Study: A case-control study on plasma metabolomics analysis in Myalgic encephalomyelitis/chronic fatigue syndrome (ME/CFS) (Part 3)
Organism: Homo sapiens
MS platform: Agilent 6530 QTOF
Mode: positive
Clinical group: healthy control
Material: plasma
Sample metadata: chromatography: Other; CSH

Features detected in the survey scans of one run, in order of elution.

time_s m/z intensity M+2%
319 748.039 2.6e3 -
319 656.523 4.0e3 -
319 1270.395 3.1e3 105
319 683.531 3.0e3 -
320 826.639 4.9e3 34
320 823.606 4.6e3 -
320 719.596 4.0e3 -
320 228.105 3.8e3 -
320 165.113 3.0e3 -
320 436.323 2.3e3 -
320 771.597 9.1e3 -
320 300.145 8.2e3 -
320 800.626 4.0e3 -
320 703.571 3.5e3 -
320 848.536 3.3e3 -
320 199.172 2.8e3 -
320 895.450 2.7e3 -
320 874.546 2.5e3 -
320 740.613 2.5e3 -
320 953.418 2.5e3 -
320 219.206 2.4e3 -
321 453.228 4.3e3 -
321 551.927 3.5e3 -
321 790.571 7.4e3 -
321 230.139 4.7e3 -
321 338.092 3.2e3 -
321 302.143 3.2e3 -
322 764.562 5.2e3 -
322 146.154 4.1e3 -
322 606.546 3.8e3 -
322 1511.155 2.4e3 -
322 605.548 7.3e3 -
322 300.148 6.2e3 -
322 205.189 4.9e3 -
322 775.581 4.8e3 -
322 830.635 3.0e3 -
322 919.468 2.5e3 -
323 139.123 6.8e3 -
323 1562.182 5.3e3 56
323 267.255 5.2e3 -
323 1540.162 3.8e3 -
323 827.640 2.9e3 -
323 166.098 2.5e3 -
323 868.651 2.4e3 -
323 1536.150 3.2e3 -
323 269.248 3.0e3 -
323 390.283 2.4e3 -
323 814.581 2.3e3 -
324 187.061 9.8e3 -
324 816.590 7.8e3 -
324 1604.190 7.2e3 -
324 806.575 5.2e3 -
324 323.195 2.5e3 -
324 813.606 8.2e3 -
324 1602.178 6.3e3 -
324 559.949 4.0e3 -
324 1576.159 3.0e3 -
324 550.422 2.4e3 -
325 520.436 4.0e3 -
325 1583.146 3.0e3 -
325 1578.177 8.0e3 -
325 832.582 7.4e3 -
325 892.651 5.8e3 33
325 350.253 4.9e3 -
325 1541.175 4.4e3 -
325 1588.191 4.2e3 65
325 1582.177 3.8e3 -
325 1192.799 2.8e3 -
325 1592.150 2.8e3 -
325 242.123 2.8e3 -
325 1462.200 2.5e3 -
326 1644.194 1.0e4 72
326 1565.194 9.4e3 81
326 1618.175 5.7e3 78
326 138.126 4.9e3 -
326 228.106 4.2e3 -
326 606.972 3.7e3 -
326 1592.172 3.5e3 -
326 1558.122 3.2e3 78
326 1235.838 3.2e3 -
326 592.953 3.2e3 -
326 959.468 3.0e3 -
326 924.015 2.9e3 -
326 1516.169 2.7e3 -
326 1584.139 3.1e3 -
326 1477.102 2.5e3 -
326 276.200 2.5e3 -
327 1278.909 8.1e3 30
327 206.090 3.5e3 -
327 1529.166 3.5e3 -
327 1475.093 3.0e3 -
327 1250.869 2.7e3 -
327 1149.862 2.4e3 -
327 1568.158 1.1e4 -
327 1221.824 8.5e3 48
327 755.611 5.0e3 -
327 258.097 4.1e3 -
327 435.320 3.9e3 -
327 566.943 3.7e3 -
327 1465.171 2.7e3 -
